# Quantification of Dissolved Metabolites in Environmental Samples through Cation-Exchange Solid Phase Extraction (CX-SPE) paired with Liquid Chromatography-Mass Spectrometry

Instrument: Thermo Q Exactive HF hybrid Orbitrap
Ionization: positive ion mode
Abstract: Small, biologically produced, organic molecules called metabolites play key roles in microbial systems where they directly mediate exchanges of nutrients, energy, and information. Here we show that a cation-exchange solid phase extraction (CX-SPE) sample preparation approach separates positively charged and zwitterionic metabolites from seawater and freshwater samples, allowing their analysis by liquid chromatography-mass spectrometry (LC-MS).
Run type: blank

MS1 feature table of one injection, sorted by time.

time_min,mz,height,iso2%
14.26,414.903,1.5e4,-
14.28,388.896,3.9e4,-
14.28,262.939,3.9e4,-
14.28,492.923,2.0e4,-
14.28,452.322,1.7e4,-
14.29,306.920,1.7e4,-
14.32,436.912,1.4e4,-
14.34,133.064,1.7e4,-
14.34,380.874,1.4e4,-
14.36,194.988,1.8e4,-
14.36,140.143,1.4e4,-
14.42,92.071,3.2e4,-
14.44,87.092,1.1e5,-
14.44,384.221,1.6e4,-
14.44,244.933,1.6e4,-
14.44,358.942,1.5e4,-
14.44,86.072,1.4e4,-
14.45,105.045,5.9e4,-
14.49,286.859,1.6e4,-
14.54,105.045,5.6e4,-
14.54,102.034,1.6e4,-
14.55,262.913,3.5e4,-
14.55,302.905,2.7e4,-
14.55,368.036,1.5e4,-
14.57,156.949,1.3e5,-
14.57,196.941,6.6e4,-
14.57,346.054,3.2e4,-
14.57,338.872,1.9e4,-
14.58,134.967,6.3e4,-
14.58,268.926,2.2e4,-
14.58,290.908,1.5e4,-
14.60,276.898,7.4e4,-
14.60,310.877,4.0e4,-
14.60,172.922,2.0e4,-
14.62,298.880,5.7e4,-
14.62,222.879,2.6e4,-
14.62,418.829,2.0e4,-
14.62,217.107,1.6e4,-
14.62,254.916,1.5e4,-
14.62,466.004,1.4e4,-
14.63,166.916,4.2e4,-
14.63,396.847,2.1e4,-
14.63,440.811,1.4e4,-
14.65,220.887,3.5e4,-
14.65,376.008,3.3e4,-
14.65,360.867,1.7e4,-
14.65,205.947,1.6e4,-
14.67,442.860,1.8e4,-
14.68,270.885,7.2e4,-
14.68,495.958,2.4e4,-
14.68,362.847,1.7e4,-
14.68,412.816,1.6e4,-
14.70,244.906,1.7e4,-
14.70,238.889,1.4e4,-
14.73,105.045,5.6e4,-
14.73,448.783,1.8e4,-
14.73,420.877,1.7e4,-
14.73,615.907,1.5e4,-
14.75,125.082,1.4e5,-
14.75,404.819,1.2e5,-
14.75,184.949,4.6e4,-
14.75,304.899,2.9e4,-
14.75,482.797,2.2e4,-
14.75,420.793,1.9e4,-
14.75,208.934,1.7e4,-
14.75,406.815,1.5e4,-
14.75,424.848,1.5e4,-
14.75,90.055,1.4e4,-
14.75,498.855,1.4e4,-
14.76,207.109,2.8e4,-
14.76,273.147,1.5e4,-
14.80,460.814,4.9e4,-
14.80,228.123,2.0e4,-
14.80,466.990,1.6e4,-
14.81,240.906,6.4e4,-
14.81,158.913,5.5e4,-
14.81,252.977,5.0e4,-
14.81,296.045,4.0e4,-
14.81,213.094,3.1e4,-
14.81,487.921,2.4e4,-
14.83,257.933,1.2e5,-
14.83,183.965,1.1e5,-
14.83,133.028,7.5e4,-
14.83,340.865,6.7e4,-
14.83,377.882,6.1e4,-
14.83,257.091,4.8e4,-
14.83,497.831,4.6e4,-
14.83,492.876,4.1e4,-
14.83,617.781,4.1e4,-
14.83,612.825,4.1e4,-
14.83,384.832,4.0e4,-
14.83,727.818,2.3e4,-
14.83,290.073,2.2e4,-
14.83,218.975,2.2e4,-
14.83,722.864,2.0e4,-
14.83,591.403,1.8e4,-
14.83,700.713,1.8e4,-
14.83,602.914,1.8e4,-
14.83,455.859,1.6e4,-
14.83,248.022,1.6e4,-
14.83,451.993,1.6e4,-
14.83,367.971,1.5e4,-
14.83,141.102,1.5e4,-
14.83,489.950,1.5e4,-
14.83,133.064,1.5e4,-
14.84,252.138,4.9e4,-
14.84,217.077,4.2e4,-
14.84,61.068,3.8e4,-
14.84,372.926,3.8e4,-
14.84,518.761,2.7e4,-
14.84,607.870,2.6e4,-
14.84,737.729,2.2e4,-
14.84,235.951,2.1e4,-
14.84,195.088,1.5e4,-
14.84,310.959,1.5e4,-
14.86,278.862,8.7e4,-
14.86,144.934,4.1e4,-
14.86,742.686,2.5e4,-
14.86,732.773,2.2e4,-
14.86,168.069,2.1e4,-
14.86,179.010,1.4e4,-
14.88,260.001,2.4e4,-
14.89,220.916,1.2e5,-
14.89,622.736,4.8e4,-
14.89,134.071,1.5e4,-
14.91,354.026,1.4e5,11
14.91,502.787,1.2e5,-
14.91,272.144,1.1e5,-
14.91,524.769,6.3e4,-
14.91,593.925,4.5e4,-
14.91,644.718,2.6e4,-
14.91,504.782,2.5e4,-
14.91,580.763,2.4e4,-
14.91,713.874,2.1e4,-
14.91,312.041,1.9e4,-
14.91,313.996,1.9e4,-
14.91,272.153,1.7e4,-
14.91,540.742,1.6e4,-
14.91,190.108,1.5e4,-
14.91,220.133,1.4e4,-
14.92,264.884,6.4e4,-
14.92,398.811,5.8e4,-
14.92,105.045,5.6e4,-
14.92,764.666,1.6e4,-
14.92,158.081,1.5e4,-
14.92,240.957,1.4e4,-
14.94,263.887,1.6e4,-
14.94,181.170,1.6e4,-
14.94,355.934,1.4e4,-
14.96,473.976,8.7e4,-
14.96,286.866,2.3e4,-
14.96,157.029,1.5e4,-
14.97,300.844,4.2e4,-
14.97,264.892,1.4e4,-
14.97,615.907,1.4e4,-
14.99,546.751,2.2e4,-
15.00,426.801,4.8e4,-
15.00,452.322,1.6e4,-
15.00,164.136,1.6e4,-
15.02,448.783,2.1e4,-
15.02,352.260,1.6e4,-
15.02,342.900,1.5e4,-
15.04,306.852,1.4e5,-
15.04,322.826,3.0e4,-
15.04,412.816,2.2e4,-
15.04,130.098,1.7e4,-
15.04,362.847,1.6e4,-
15.04,517.939,1.6e4,-
15.05,346.844,5.5e4,-
15.05,167.107,1.7e4,-
15.05,308.848,1.5e4,-
15.05,458.835,1.5e4,-
15.09,220.887,3.8e4,-
15.09,205.947,1.6e4,-
15.09,498.855,1.5e4,-
15.09,384.221,1.5e4,-
15.10,180.894,9.5e4,-
15.10,222.879,3.2e4,-
15.10,360.868,2.4e4,-
15.10,495.958,2.3e4,-
15.10,144.081,1.9e4,-
15.10,108.045,1.8e4,-
15.10,106.066,1.7e4,-
15.10,141.113,1.6e4,-
15.10,97.051,1.6e4,-
15.10,140.118,1.6e4,-
15.12,112.062,5.7e4,-
15.12,70.041,1.7e4,-
15.12,120.081,1.4e4,-
15.12,135.067,1.4e4,-
15.12,161.129,1.4e4,-
15.13,105.045,6.0e4,-
15.13,376.008,3.7e4,-
15.13,420.877,2.0e4,-
15.13,238.889,1.6e4,-
15.15,442.859,2.3e4,-
15.15,85.051,1.6e4,-
15.17,181.033,6.3e4,-
15.17,397.990,1.5e4,-
15.26,239.923,1.8e4,-
15.28,179.035,1.4e5,-
15.28,105.045,5.3e4,-
15.28,262.872,2.3e4,-
15.33,88.076,1.4e5,-
15.33,520.837,1.6e4,-
15.35,250.051,5.3e4,-
15.35,326.851,1.5e4,-
15.35,328.843,1.5e4,-
15.35,165.991,1.4e4,-
15.40,186.953,1.7e4,-
15.41,209.013,1.7e4,-
15.43,137.082,1.4e4,-
15.46,208.934,2.8e4,-
15.46,193.095,2.8e4,-
15.48,207.018,4.2e4,-
15.49,214.984,2.1e4,-
15.53,139.988,4.7e4,-
15.53,492.324,1.5e4,-
15.54,104.107,4.5e4,-
15.54,141.983,1.9e4,-
15.57,178.986,3.3e4,-
15.59,180.982,1.4e4,-
15.59,141.102,1.4e4,-
15.61,405.200,4.3e4,-
15.61,115.964,1.7e4,-
15.61,369.101,1.6e4,-
15.61,222.950,1.5e4,-
15.61,200.968,1.5e4,-
15.62,294.952,4.8e4,-
15.62,193.002,3.9e4,-
15.62,230.916,3.1e4,-
15.62,127.050,1.5e4,-
15.64,194.997,2.1e4,-
15.64,722.509,1.5e4,-
15.66,105.045,4.7e4,-
15.71,164.971,1.5e4,-
15.72,135.102,1.4e4,-
15.79,213.094,1.7e4,-
15.84,105.045,4.8e4,-
15.85,245.079,2.3e4,-
16.18,105.045,4.9e4,-
16.23,162.907,2.6e4,-
16.25,184.889,4.0e4,-
16.25,224.881,1.8e4,-
16.31,105.045,4.5e4,-
16.33,126.970,2.5e4,-
16.39,254.980,1.7e4,-
16.39,285.229,1.7e4,-
16.43,250.025,2.7e4,-
16.49,105.045,4.2e4,-
16.53,449.338,3.4e4,-
16.53,213.094,1.6e4,-
16.54,416.373,1.4e4,-
16.62,105.045,4.6e4,-
16.67,144.081,2.0e4,-
16.67,179.064,1.7e4,-
16.69,112.062,5.6e4,-
16.69,106.066,1.4e4,-
16.69,120.081,1.4e4,-
16.69,135.067,1.4e4,-
16.69,134.096,1.4e4,-
16.75,108.045,1.5e4,-
16.77,88.076,1.1e5,-
16.77,400.887,7.7e4,-
16.77,304.899,3.1e4,-
16.79,181.122,1.5e4,-
16.79,353.936,1.5e4,-
16.79,300.928,1.4e4,-
16.87,105.045,4.3e4,-
16.92,322.910,5.3e4,-
16.92,61.061,4.7e4,-
16.93,133.097,3.1e4,-
16.93,482.836,1.4e4,-
16.95,105.045,4.5e4,-
16.95,382.877,3.4e4,-
16.95,366.874,1.6e4,-
16.97,396.916,3.5e4,-
17.03,250.025,1.6e4,-
17.08,474.893,1.7e4,-
17.08,208.939,1.4e4,-
17.10,399.891,2.1e4,-
17.10,464.842,1.6e4,-
17.13,244.933,3.7e4,-
17.13,391.961,1.5e4,-
17.18,344.892,3.3e4,-
17.18,266.915,3.3e4,-
17.18,404.859,2.0e4,-
17.20,180.109,1.9e4,-
17.28,105.045,4.5e4,-
17.30,97.051,1.4e4,-
17.43,202.180,1.9e4,-
17.43,193.134,1.8e4,-
17.43,226.122,1.6e4,-
17.44,536.165,1.4e4,-
17.51,150.091,1.5e4,-
17.54,126.077,1.9e4,-
17.54,134.071,1.8e4,-
17.59,105.045,4.4e4,-
17.59,444.852,1.5e4,-
17.62,176.139,1.8e4,-
17.75,422.869,4.2e4,-
17.75,401.887,2.2e4,-
17.87,120.941,1.5e4,-
18.03,113.108,4.4e4,-
18.03,158.986,1.5e4,-
18.05,105.045,4.2e4,-
18.08,212.033,6.2e4,-
18.12,256.059,3.0e4,-
18.13,278.903,3.1e4,-
18.13,268.250,1.6e4,-
18.23,506.852,1.6e4,-
18.36,292.036,1.7e4,-
18.41,105.045,3.8e4,-
18.46,304.175,1.5e4,-
18.69,321.914,1.6e4,-
18.71,111.039,1.5e4,-
18.72,140.959,3.7e4,-
18.74,61.042,3.0e4,-
18.74,313.176,1.4e4,-
18.77,87.092,1.1e5,-
18.87,105.045,3.8e4,-
18.87,96.056,2.8e4,-
18.87,444.851,1.5e4,-
19.04,78.956,4.3e4,-
19.12,60.067,9.5e4,-
19.13,111.081,1.4e4,-
19.20,209.154,1.5e4,-
19.38,80.948,5.2e4,-
19.56,95.050,1.1e5,-
19.58,112.062,3.8e4,-
19.58,144.081,1.6e4,-
19.59,218.936,2.8e4,-
19.61,85.051,1.5e4,-
19.64,402.016,1.7e4,-
19.79,356.856,1.6e4,-
19.91,240.918,2.3e4,-
20.02,175.119,2.1e4,-
20.14,296.052,3.9e4,-
20.15,221.017,1.6e4,-
20.19,273.146,1.4e4,-
20.25,296.926,1.8e4,-
20.25,416.373,1.5e4,-
20.27,346.844,1.9e4,-
20.29,286.859,2.4e4,-
20.30,244.906,2.2e4,-
20.32,152.047,1.5e4,-
20.33,164.067,2.8e4,-
20.47,102.034,2.2e4,-
20.55,198.001,3.2e4,-
20.61,296.918,4.7e4,-
20.61,61.042,3.4e4,-
20.61,382.849,1.5e4,-
20.71,86.097,1.6e4,-
20.73,334.865,1.4e4,-
20.74,232.912,1.8e4,-
20.78,141.983,1.6e4,-
20.81,178.986,3.0e4,-
20.81,207.018,2.7e4,-
20.81,164.971,1.5e4,-
20.84,214.984,1.6e4,-
20.84,135.102,1.5e4,-
20.86,139.988,4.6e4,-
20.86,111.039,1.5e4,-
20.87,208.934,2.9e4,-
20.89,194.997,1.6e4,-
20.89,245.079,1.4e4,-
20.89,180.982,1.4e4,-
20.92,438.843,1.4e4,-
20.94,186.953,1.8e4,-
20.96,112.062,6.8e4,-
20.96,123.041,4.8e4,-
20.96,230.916,4.0e4,-
20.96,166.975,3.9e4,-
20.96,193.002,2.9e4,-
20.96,156.991,2.8e4,-
20.96,107.061,2.3e4,-
20.96,115.964,2.1e4,-
20.96,239.923,1.8e4,-
20.96,97.051,1.7e4,-
20.96,200.968,1.6e4,-
20.96,273.146,1.5e4,-
20.97,95.050,1.3e5,-
21.05,61.042,3.8e4,-
21.05,157.029,3.4e4,-
21.05,121.966,2.3e4,-
21.10,238.889,2.6e4,-
21.10,334.865,1.4e4,-
21.13,375.937,1.8e4,-
21.15,146.926,2.0e4,-
21.18,181.033,9.5e4,-
21.18,362.023,3.2e4,-
21.18,486.865,1.8e4,-
21.18,252.928,1.4e4,-
21.20,145.076,6.7e4,-
21.20,374.857,2.0e4,-
21.20,464.883,1.8e4,-
21.20,474.268,1.5e4,-
21.22,328.843,1.5e4,-
21.23,202.922,1.1e5,-
21.23,310.877,7.9e4,-
